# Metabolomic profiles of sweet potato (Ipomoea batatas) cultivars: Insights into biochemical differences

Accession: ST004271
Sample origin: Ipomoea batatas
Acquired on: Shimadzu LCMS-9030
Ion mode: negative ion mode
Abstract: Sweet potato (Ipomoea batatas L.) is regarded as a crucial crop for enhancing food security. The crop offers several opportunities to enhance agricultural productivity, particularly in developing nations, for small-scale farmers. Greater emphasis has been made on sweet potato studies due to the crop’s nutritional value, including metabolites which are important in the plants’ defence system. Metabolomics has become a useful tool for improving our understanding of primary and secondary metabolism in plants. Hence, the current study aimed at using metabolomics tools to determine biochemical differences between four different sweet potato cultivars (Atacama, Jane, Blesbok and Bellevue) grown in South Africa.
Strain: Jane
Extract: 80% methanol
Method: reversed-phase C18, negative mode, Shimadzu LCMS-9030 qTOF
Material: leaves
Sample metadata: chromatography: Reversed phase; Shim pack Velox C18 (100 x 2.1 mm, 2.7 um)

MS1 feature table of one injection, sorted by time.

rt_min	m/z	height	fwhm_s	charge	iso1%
0.85	489.147	1.8e3	7	-	-
0.86	242.067	1.7e3	9	-	-
0.87	423.072	1.4e3	3	-	-
0.87	133.050	1.2e3	5	-	-
0.89	467.052	1.2e3	5	-	-
0.89	191.189	1.2e3	1	-	-
0.89	555.116	1.2e3	8	-	-
0.89	471.077	1.7e3	19	-	-
0.89	379.107	1.5e3	6	-	-
0.89	387.227	1.2e3	2	-	-
0.90	457.069	2.0e3	10	-	-
0.90	193.030	1.1e3	4	-	-
0.90	275.018	1.1e3	10	-	-
0.91	283.069	1.7e3	6	-	-
0.91	385.126	1.1e3	2	-	-
0.92	297.098	1.4e3	5	-	-
0.92	360.102	1.7e3	9	-	-
0.93	355.125	2.2e3	7	-	-
0.94	309.119	3.0e3	11	-	-
0.94	585.169	1.3e3	7	-	-
0.94	347.099	1.1e3	7	-	-
0.94	493.157	1.2e3	7	-	-
0.94	502.150	1.2e3	10	-	-
0.95	301.093	1.4e3	7	-	-
0.95	389.050	1.4e3	10	-	-
0.95	243.051	2.8e3	8	-	-
0.96	339.093	1.8e3	11	-	-
0.97	373.075	1.4e3	7	-	-
0.97	127.003	1.9e3	9	-	-
0.99	379.053	1.9e3	8	-	-
1.01	325.114	1.3e3	16	-	-
1.02	397.063	2.7e3	9	1	23
1.02	191.138	1.3e3	1	-	-
1.03	455.102	1.2e3	21	-	-
1.05	430.093	2.8e3	12	-	-
1.05	396.033	1.5e3	11	-	-
1.06	411.078	3.0e3	13	-	-
1.06	336.109	1.5e3	12	-	-
1.06	219.015	1.3e3	17	-	-
1.07	164.072	2.7e3	7	-	-
1.08	273.002	3.3e3	16	-	-
1.10	423.058	1.6e3	14	-	-
1.10	259.044	1.4e3	22	-	-
1.11	343.104	1.3e3	14	-	-
1.13	566.124	2.2e3	15	-	-
1.13	275.000	1.6e3	11	-	-
1.15	473.131	1.4e3	17	-	-
1.16	237.044	1.3e3	12	-	-
1.17	131.035	2.0e3	8	-	-
1.18	261.007	3.0e3	10	1	16
1.21	342.091	1.4e3	12	-	-
1.21	389.111	1.8e3	8	-	-
1.23	503.141	4.2e3	12	-	-
1.23	311.135	2.2e3	9	-	-
1.25	417.199	1.2e3	10	-	-
1.26	431.119	1.1e3	6	-	-
1.26	302.060	2.0e3	10	-	-
1.26	504.145	1.1e3	10	-	-
1.30	567.133	1.3e3	5	-	-
1.31	353.221	3.3e3	6	-	-
1.32	353.952	1.7e3	2	-	-
1.32	353.798	1.3e3	1	-	-
1.33	465.069	2.0e3	19	-	-
1.33	545.115	1.5e3	6	-	-
1.34	218.103	4.2e3	10	1	16
1.36	495.995	1.8e3	18	-	-
1.36	473.041	3.0e3	22	-	-
1.37	353.988	1.2e3	2	-	-
1.38	353.363	2.1e3	5	-	-
1.38	767.122	1.3e3	13	-	-
1.38	746.144	2.6e3	16	-	-
1.38	421.072	2.6e3	24	-	-
1.39	353.725	1.9e3	1	-	-
1.41	353.746	1.8e3	5	-	-
1.41	315.109	1.5e3	12	-	-
1.41	353.526	1.5e3	3	-	-
1.41	539.118	1.6e3	18	-	-
1.42	354.054	1.4e3	8	-	-
1.42	353.443	1.1e3	7	-	-
1.43	353.663	1.5e3	3	-	-
1.43	354.660	1.2e3	16	-	-
1.43	353.814	1.2e3	6	-	-
1.44	707.326	1.4e3	3	-	-
1.44	729.323	1.2e3	2	-	-
1.44	354.458	1.5e3	14	-	-
1.44	751.148	2.7e3	18	-	-
1.44	353.657	2.2e3	3	-	-
1.44	353.305	1.9e3	6	-	-
1.44	354.255	1.6e3	17	-	-
1.45	353.765	2.1e3	8	-	-
1.45	354.033	1.1e3	16	-	-
1.46	761.102	3.6e3	15	-	-
1.47	354.277	1.8e3	17	-	-
1.47	203.083	1.7e3	10	-	-
1.47	353.035	1.3e3	2	-	-
1.47	354.789	1.1e3	13	-	-
1.47	729.304	1.1e3	9	-	-
1.48	723.179	3.4e3	12	1	37
1.48	708.342	1.8e3	4	-	-
1.48	377.076	1.6e3	2	-	-
1.48	731.171	4.4e3	16	-	-
1.48	353.724	3.0e3	5	-	-
1.48	353.577	2.7e3	8	-	-
1.48	353.458	2.4e3	11	-	-
1.48	353.923	1.8e3	9	-	-
1.48	354.186	1.4e3	14	-	-
1.48	354.747	1.2e3	15	-	-
1.49	760.096	4.3e3	16	-	-
1.49	354.232	2.2e3	17	-	-
1.49	354.366	2.1e3	16	2	45
1.49	353.788	2.0e3	13	-	-
1.49	354.514	1.7e3	12	-	-
1.49	353.429	1.5e3	14	-	-
1.49	353.898	1.4e3	12	-	-
1.49	719.116	1.3e3	7	-	-
1.49	353.945	2.0e3	13	-	-
1.49	354.540	1.2e3	17	-	-
1.49	353.595	3.1e3	6	-	-
1.49	353.657	2.9e3	2	3	52
1.50	353.622	2.4e3	5	-	-
1.50	354.410	1.7e3	15	-	-
1.50	354.389	1.7e3	14	-	-
1.50	354.690	1.4e3	16	-	-
1.50	179.035	3.1e3	17	-	-
1.50	353.554	2.7e3	14	-	-
1.50	354.433	1.9e3	10	-	-
1.50	354.345	1.8e3	13	-	-
1.50	135.045	1.8e3	18	-	-
1.50	715.171	1.7e3	13	-	-
1.51	747.143	1.3e3	16	-	-
1.51	367.067	1.3e3	14	-	-
1.51	705.168	2.1e3	13	-	-
1.51	353.539	1.6e3	2	-	-
1.51	354.484	1.4e3	17	-	-
1.51	353.485	2.9e3	15	-	-
1.51	353.416	1.6e3	14	-	-
1.51	762.106	1.5e3	15	-	-
1.51	353.288	1.5e3	12	-	-
1.51	354.720	1.3e3	12	-	-
1.51	367.018	1.1e3	10	-	-
1.52	353.365	3.3e3	6	3	79
1.52	354.326	1.9e3	17	-	-
1.52	354.608	1.1e3	4	-	-
1.52	353.510	3.2e3	9	2	38
1.52	353.331	2.8e3	14	-	-
1.52	353.679	2.3e3	14	3	52
1.52	353.833	2.2e3	4	-	-
1.52	351.073	2.0e3	20	-	-
1.53	453.013	3.2e3	21	1	33
1.53	355.229	1.1e3	6	-	-
1.53	354.302	2.0e3	17	-	-
1.54	353.390	2.8e3	11	-	-
1.54	353.832	1.6e3	1	-	-
1.55	706.173	1.2e3	9	-	-
1.56	354.055	1.3e3	5	-	-
1.59	443.058	1.8e3	12	-	-
1.59	437.041	1.8e3	24	-	-
1.59	353.715	1.5e3	2	-	-
1.60	452.006	1.7e3	22	-	-
1.60	353.368	1.1e3	1	-	-
1.60	353.733	1.3e3	2	-	-
1.61	691.153	2.0e3	5	1	36
1.61	353.695	1.2e3	2	-	-
1.61	411.047	1.8e3	25	-	-
1.63	353.221	3.5e3	7	-	-
1.65	315.072	1.9e3	9	-	-
1.67	373.034	4.3e3	7	1	22
1.67	353.200	2.2e3	5	-	-
1.69	383.063	1.3e3	8	-	-
1.70	377.080	1.7e3	17	-	-
1.70	285.062	2.5e3	8	-	-
1.70	533.153	1.1e3	7	-	-
1.71	219.051	3.0e3	13	-	-
1.73	342.092	3.8e3	9	1	30
1.75	461.131	4.4e3	10	-	-
1.76	462.135	1.3e3	9	-	-
1.83	138.027	1.5e3	9	-	-
1.90	503.141	1.8e3	24	-	-
1.91	311.077	1.4e3	11	-	-
1.93	515.141	1.9e3	11	-	-
1.96	229.156	1.3e3	8	-	-
1.98	361.113	1.1e3	13	-	-
1.98	377.086	1.6e3	21	-	-
1.98	293.124	1.1e3	12	-	-
2.00	189.076	1.6e3	7	-	-
2.02	409.074	1.5e3	21	-	-
2.02	136.040	2.0e3	11	-	-
2.03	336.067	2.6e3	10	-	-
2.03	339.130	2.2e3	15	-	-
2.03	379.081	1.2e3	6	-	-
2.03	298.093	3.2e3	9	-	-
2.04	389.110	1.1e3	12	-	-
2.04	345.103	2.4e3	9	-	-
2.10	405.060	1.8e3	8	-	-
2.11	353.203	2.1e3	2	-	-
2.12	353.198	1.3e3	1	-	-
2.13	353.210	1.3e3	1	-	-
2.13	179.035	1.2e3	8	-	-
2.14	531.117	1.7e3	13	-	-
2.18	177.019	1.1e3	5	-	-
2.19	340.076	1.6e3	12	-	-
2.20	727.195	2.8e3	11	-	-
2.23	365.052	1.3e3	13	-	-
2.23	531.118	1.2e3	6	-	-
2.24	403.161	3.3e3	18	-	-
2.24	421.076	2.8e3	15	-	-
2.25	452.005	1.1e3	16	-	-
2.25	729.166	1.2e3	8	-	-
2.25	443.058	1.1e3	15	-	-
2.26	707.184	2.0e3	9	1	38
2.26	337.094	1.3e3	15	-	-
2.26	451.059	1.1e3	15	-	-
2.28	438.072	1.1e3	20	-	-
2.29	391.065	1.6e3	13	-	-
2.30	285.044	2.2e3	12	1	21
2.30	723.179	1.3e3	11	-	-
2.31	633.150	1.5e3	9	-	-
2.32	371.090	1.4e3	19	-	-
2.33	437.071	4.4e3	20	-	-
2.33	120.996	1.2e3	14	-	-
2.35	353.201	1.9e3	2	-	-
2.39	137.024	1.8e3	14	-	-
2.39	427.042	1.3e3	14	-	-
2.40	300.081	1.2e3	9	-	-
2.42	367.065	2.1e3	14	-	-
2.43	153.019	1.2e3	11	-	-
2.45	126.905	2.2e3	95	-	-
2.46	313.093	2.1e3	12	-	-
2.46	445.136	1.4e3	16	-	-
2.47	705.168	2.0e3	13	-	-
2.47	327.073	1.6e3	17	-	-
2.49	332.059	1.7e3	9	-	-
2.50	342.089	3.5e3	13	-	-
2.52	220.061	2.6e3	11	-	-
2.52	383.099	1.3e3	10	-	-
2.52	175.061	1.2e3	8	-	-
2.53	389.088	2.0e3	10	-	-
2.59	399.094	2.1e3	16	-	-
2.70	461.071	1.6e3	16	-	-
2.70	440.092	1.7e3	13	-	-
2.70	395.099	2.1e3	18	1	24
2.70	418.108	1.2e3	10	-	-
2.70	377.085	1.1e3	13	-	-
2.78	476.142	1.6e3	13	-	-
2.81	343.103	3.5e3	14	-	-
2.81	539.109	2.1e3	16	-	-
2.82	353.146	2.7e3	7	-	-
2.82	515.141	2.0e3	26	-	-
2.85	531.115	3.2e3	17	-	-
2.87	409.076	3.3e3	6	-	-
2.87	247.022	2.4e3	4	-	-
2.89	409.045	1.1e3	16	-	-
2.91	134.037	1.3e3	9	-	-
2.91	359.077	3.0e3	6	1	29
2.91	443.058	1.7e3	4	-	-
2.92	367.065	3.4e3	7	-	-
2.92	717.167	1.9e3	12	-	-
2.92	411.047	2.3e3	5	1	24
2.92	376.074	2.2e3	11	-	-
2.92	437.043	1.6e3	9	-	-
2.93	353.220	3.9e3	3	-	-
2.93	541.117	2.8e3	9	1	43
2.93	353.612	1.7e3	1	-	-
2.93	540.118	1.1e3	7	-	-
2.93	136.048	1.9e3	13	-	-
2.93	473.040	1.7e3	16	-	-
2.93	368.069	1.1e3	7	-	-
2.94	135.017	1.5e3	2	-	-
2.94	587.046	1.4e3	8	-	-
2.94	135.010	1.7e3	5	-	-
2.95	353.026	2.9e3	1	-	-
2.95	751.149	2.3e3	12	1	37
2.95	586.042	4.6e3	11	-	-
2.95	708.470	2.2e3	4	-	-
2.96	553.119	1.5e3	9	-	-
2.96	708.952	1.1e3	2	-	-
2.96	707.484	1.4e3	2	-	-
2.96	708.007	1.1e3	3	-	-
2.97	533.131	2.4e3	10	1	36
2.97	391.045	1.2e3	9	-	-
2.97	707.963	1.8e3	2	-	-
2.97	708.543	2.4e3	2	-	-
2.97	707.453	1.6e3	2	-	-
2.98	709.328	2.0e3	2	-	-
2.98	707.549	2.3e3	1	-	-
2.98	696.188	1.8e3	13	-	-
2.98	707.926	1.7e3	4	-	-
2.98	708.480	1.4e3	2	-	-
2.98	465.078	1.4e3	19	-	-
2.99	707.666	1.7e3	1	-	-
2.99	709.364	1.3e3	4	-	-
2.99	705.227	1.3e3	5	-	-
2.99	708.136	2.1e3	1	-	-
2.99	708.962	1.5e3	2	-	-
2.99	191.149	1.2e3	3	-	-
2.99	708.374	3.9e3	4	-	-
2.99	707.811	1.2e3	2	-	-
3.00	354.054	1.6e3	4	-	-
3.00	707.618	1.5e3	1	-	-
3.00	708.042	2.0e3	2	-	-
3.00	729.339	1.9e3	3	-	-
3.00	707.489	1.2e3	4	-	-
3.01	707.517	1.5e3	5	-	-
3.01	708.935	1.3e3	4	-	-
3.01	353.814	1.4e3	4	-	-
3.01	707.472	2.7e3	2	-	-
3.01	707.678	1.5e3	3	-	-
3.02	708.468	2.1e3	2	-	-
3.02	707.608	1.6e3	2	-	-
3.02	708.077	1.3e3	2	-	-
3.02	707.855	1.2e3	2	-	-
3.02	353.288	1.3e3	4	-	-
3.03	688.189	1.4e3	16	-	-
3.03	707.790	2.0e3	1	2	65
3.03	708.602	1.9e3	2	-	-
3.03	707.643	1.6e3	2	-	-
3.03	708.704	1.3e3	3	-	-
3.04	708.956	2.3e3	3	-	-
3.04	707.980	2.1e3	2	-	-
3.04	708.044	1.9e3	1	-	-
3.04	707.762	2.0e3	2	-	-
3.04	709.307	1.2e3	2	-	-
3.05	356.098	3.7e3	22	-	-
3.05	353.305	1.9e3	4	-	-
3.05	353.855	1.6e3	3	-	-
3.05	707.672	1.3e3	2	-	-
3.05	707.881	3.3e3	1	-	-
3.06	708.624	1.8e3	1	-	-
3.06	729.323	3.1e3	1	-	-
3.06	708.018	2.8e3	3	-	-
3.06	709.054	2.7e3	2	-	-
3.06	708.103	2.8e3	4	-	-
3.06	709.835	1.1e3	2	-	-
3.07	708.451	2.0e3	6	-	-
3.07	707.453	1.8e3	4	-	-
3.07	353.855	1.7e3	2	-	-
3.07	191.136	1.1e3	2	-	-
3.08	729.305	2.0e3	11	-	-
3.08	354.011	1.3e3	9	-	-
3.08	707.998	3.4e3	2	-	-
3.08	708.134	3.1e3	2	-	-
3.08	354.433	2.2e3	20	-	-
3.08	709.542	1.6e3	2	-	-
3.09	352.077	1.3e3	9	-	-
3.09	178.995	1.2e3	3	-	-
3.09	353.657	3.1e3	2	-	-
3.09	746.142	1.8e3	22	-	-
3.09	709.330	2.5e3	1	-	-
3.10	708.465	2.4e3	2	-	-
3.10	730.327	1.2e3	4	-	-
3.10	353.348	1.8e3	5	-	-
3.10	354.660	1.4e3	19	-	-
3.10	355.231	1.3e3	15	-	-
3.11	708.935	2.9e3	1	-	-
3.11	353.526	1.9e3	8	-	-
3.11	707.582	1.6e3	13	-	-
3.11	353.288	1.5e3	3	-	-
3.11	744.631	1.4e3	20	-	-
3.11	353.882	1.2e3	2	-	-
3.11	354.345	2.5e3	19	-	-
3.11	354.255	1.7e3	22	-	-
3.11	710.123	1.6e3	3	-	-
3.11	354.514	1.5e3	22	-	-
3.12	729.320	3.2e3	2	-	-
3.12	389.065	1.3e3	20	-	-
3.12	556.592	1.2e3	15	-	-
3.12	709.304	1.6e3	2	2	47
3.12	707.686	1.6e3	4	-	-
3.12	708.903	3.6e3	9	-	-
3.12	707.491	1.4e3	3	-	-
3.12	191.137	1.4e3	3	-	-
3.13	354.326	2.2e3	21	-	-
3.13	707.987	3.5e3	4	-	-
3.14	707.471	1.5e3	7	-	-
3.14	708.521	2.4e3	9	-	-
3.14	712.199	1.1e3	1	-	-
3.15	708.946	3.9e3	1	-	-
3.15	353.699	2.9e3	19	-	-
3.15	708.551	2.3e3	6	1	48
3.15	710.139	1.5e3	6	-	-
3.15	354.690	1.5e3	15	-	-
3.15	710.313	1.4e3	3	-	-
3.15	730.289	1.3e3	2	-	-
3.15	710.365	1.2e3	2	-	-
3.15	707.780	2.9e3	8	-	-
3.15	707.612	2.9e3	8	3	110
3.15	762.104	2.0e3	18	-	-
3.15	709.491	1.9e3	10	-	-
3.15	354.540	1.4e3	17	-	-
3.15	178.993	1.3e3	5	-	-
3.15	353.881	1.2e3	1	-	-
3.16	708.992	2.9e3	12	3	117
3.16	707.559	2.7e3	4	-	-
3.16	353.262	2.1e3	19	-	-
3.16	353.720	1.8e3	2	-	-
3.16	708.739	1.7e3	3	-	-
3.16	435.070	4.3e3	25	1	29
3.16	708.080	3.1e3	9	2	73
3.16	353.416	2.3e3	16	-	-
3.16	709.589	2.1e3	8	-	-
